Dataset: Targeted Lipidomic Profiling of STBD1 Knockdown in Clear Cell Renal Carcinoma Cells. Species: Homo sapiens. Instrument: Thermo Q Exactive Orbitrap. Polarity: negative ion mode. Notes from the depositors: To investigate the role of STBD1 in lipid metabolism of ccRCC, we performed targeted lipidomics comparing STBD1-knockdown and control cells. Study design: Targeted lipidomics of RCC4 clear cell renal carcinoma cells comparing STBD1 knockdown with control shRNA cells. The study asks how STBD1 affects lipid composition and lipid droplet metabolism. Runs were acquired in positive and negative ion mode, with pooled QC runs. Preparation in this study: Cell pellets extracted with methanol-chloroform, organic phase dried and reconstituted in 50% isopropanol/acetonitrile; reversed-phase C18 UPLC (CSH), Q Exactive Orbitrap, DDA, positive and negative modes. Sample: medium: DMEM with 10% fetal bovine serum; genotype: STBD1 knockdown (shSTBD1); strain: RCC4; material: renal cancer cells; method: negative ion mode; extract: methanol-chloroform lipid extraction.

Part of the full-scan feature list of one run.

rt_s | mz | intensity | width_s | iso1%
1216 | 352.9094 | 1.7e4 | 64 | -
1216 | 285.1709 | 1.6e4 | 41 | -
1218 | 219.8915 | 8.9e4 | 135 | -
1218 | 626.7991 | 6.1e4 | 84 | -
1218 | 418.0412 | 4.6e4 | 73 | -
1218 | 240.9285 | 4.3e4 | 118 | -
1218 | 459.8847 | 4.1e4 | 108 | -
1218 | 822.7293 | 2.1e4 | 22 | -
1218 | 426.8307 | 2.1e4 | 156 | -
1218 | 333.1356 | 1.8e4 | 40 | -
1218 | 438.0639 | 1.8e4 | 48 | -
1218 | 284.1737 | 1.7e4 | 11 | -
1218 | 325.9066 | 1.6e4 | 40 | -
1218 | 358.8433 | 1.6e4 | 159 | -
1218 | 224.8799 | 1.6e4 | 59 | -
1218 | 781.7603 | 1.5e4 | 22 | -
1218 | 415.8366 | 1.5e4 | 9 | -
1218 | 888.7196 | 1.5e4 | 16 | -
1219 | 248.9836 | 7.3e4 | 32 | -
1219 | 558.8117 | 6.9e4 | 103 | -
1219 | 434.8624 | 6.9e4 | 214 | -
1219 | 391.8972 | 4.6e4 | 201 | -
1219 | 618.7675 | 4.4e4 | 100 | -
1219 | 202.9393 | 3.4e4 | 35 | -
1219 | 208.0647 | 3.2e4 | 17 | -
1219 | 256.7769 | 3.1e4 | 222 | -
1219 | 494.8183 | 2.7e4 | 75 | -
1219 | 653.8181 | 2.5e4 | 65 | -
1219 | 519.8402 | 2.2e4 | 56 | -
1219 | 340.9404 | 2.1e4 | 100 | -
1219 | 410.8681 | 1.5e4 | 113 | -
1221 | 500.8531 | 1.4e5 | 111 | 7
1221 | 248.9865 | 7.3e4 | 32 | -
1221 | 490.8243 | 7.2e4 | 198 | -
1221 | 299.8664 | 5.8e4 | 145 | -
1221 | 243.9530 | 5.3e4 | 214 | -
1221 | 204.9400 | 5.1e4 | 110 | -
1221 | 201.9404 | 4.0e4 | 30 | -
1221 | 254.7799 | 3.2e4 | 56 | -
1221 | 493.8531 | 3.0e4 | 27 | -
